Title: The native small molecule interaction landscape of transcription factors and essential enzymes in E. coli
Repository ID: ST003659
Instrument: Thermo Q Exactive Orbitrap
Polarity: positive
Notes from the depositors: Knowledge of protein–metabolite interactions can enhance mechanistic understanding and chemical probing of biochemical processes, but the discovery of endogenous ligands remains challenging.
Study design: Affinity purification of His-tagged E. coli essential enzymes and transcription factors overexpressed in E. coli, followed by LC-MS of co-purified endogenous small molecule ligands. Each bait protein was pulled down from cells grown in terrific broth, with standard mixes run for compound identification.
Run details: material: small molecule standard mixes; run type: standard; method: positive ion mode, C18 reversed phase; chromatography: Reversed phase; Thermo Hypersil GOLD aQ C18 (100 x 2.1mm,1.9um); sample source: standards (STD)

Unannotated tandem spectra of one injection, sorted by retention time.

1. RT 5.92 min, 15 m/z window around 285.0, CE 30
[95.086, 100%] | [81.070, 83%] | [283.262, 82%] | [57.071, 79%] | [69.070, 76%] | [109.101, 62%] | [83.086, 60%] | [149.023, 60%] | [218.868, 51%] | [71.086, 50%]

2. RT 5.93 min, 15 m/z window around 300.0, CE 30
[299.061, 100%] | [62.061, 70%] | [57.071, 47%] | [93.037, 36%] | [95.086, 31%] | [300.062, 26%] | [81.070, 26%] | [69.071, 25%] | [218.868, 24%] | [71.086, 23%]

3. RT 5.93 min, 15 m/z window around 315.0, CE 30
[93.037, 100%] | [91.058, 54%] | [77.042, 53%] | [209.117, 52%] | [237.112, 51%] | [57.071, 38%] | [75.027, 30%] | [95.086, 27%] | [69.070, 25%] | [313.275, 23%]

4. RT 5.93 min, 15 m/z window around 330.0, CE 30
[93.037, 100%] | [325.292, 46%] | [75.027, 40%] | [326.294, 12%] | [95.034, 5%] | [94.036, 4%]

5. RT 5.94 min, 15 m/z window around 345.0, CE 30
[93.037, 100%] | [329.323, 79%] | [91.058, 48%] | [77.042, 44%] | [75.027, 30%] | [105.073, 22%] | [330.326, 21%] | [61.011, 15%] | [79.021, 13%] | [59.032, 11%]

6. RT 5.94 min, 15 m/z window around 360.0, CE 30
[93.037, 100%] | [323.275, 21%] | [75.027, 21%] | [95.086, 19%] | [107.052, 19%] | [355.277, 17%] | [81.070, 17%] | [57.071, 15%] | [109.101, 14%] | [69.071, 14%]

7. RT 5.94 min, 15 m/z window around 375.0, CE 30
[93.037, 100%] | [91.058, 71%] | [195.122, 41%] | [89.060, 38%] | [75.027, 36%] | [95.086, 36%] | [95.016, 33%] | [109.101, 29%] | [57.071, 28%] | [363.306, 26%]

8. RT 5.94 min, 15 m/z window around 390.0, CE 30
[149.023, 100%] | [195.123, 57%] | [89.060, 42%] | [197.201, 34%] | [69.071, 34%] | [71.086, 32%] | [95.086, 30%] | [93.037, 30%] | [81.070, 25%] | [57.071, 24%]

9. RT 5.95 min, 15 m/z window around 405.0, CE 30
[399.306, 100%] | [93.037, 50%] | [95.086, 44%] | [57.071, 38%] | [109.102, 35%] | [149.023, 34%] | [71.086, 28%] | [81.071, 28%] | [69.071, 28%] | [107.086, 25%]

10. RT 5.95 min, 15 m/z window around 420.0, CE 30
[71.086, 100%] | [149.023, 97%] | [119.085, 87%] | [57.071, 62%] | [85.102, 60%] | [89.060, 59%] | [93.037, 49%] | [239.148, 43%] | [95.086, 32%] | [109.101, 26%]

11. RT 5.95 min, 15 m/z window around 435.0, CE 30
[239.149, 100%] | [89.060, 100%] | [90.977, 59%] | [133.086, 51%] | [421.353, 26%] | [158.964, 22%] | [95.086, 18%] | [93.037, 16%] | [57.071, 15%] | [69.071, 14%]

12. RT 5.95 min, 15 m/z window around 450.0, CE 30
[443.334, 100%] | [91.058, 89%] | [93.037, 40%] | [444.336, 39%] | [428.131, 36%] | [149.023, 33%] | [359.027, 33%] | [167.055, 32%] | [57.071, 30%] | [69.071, 28%]
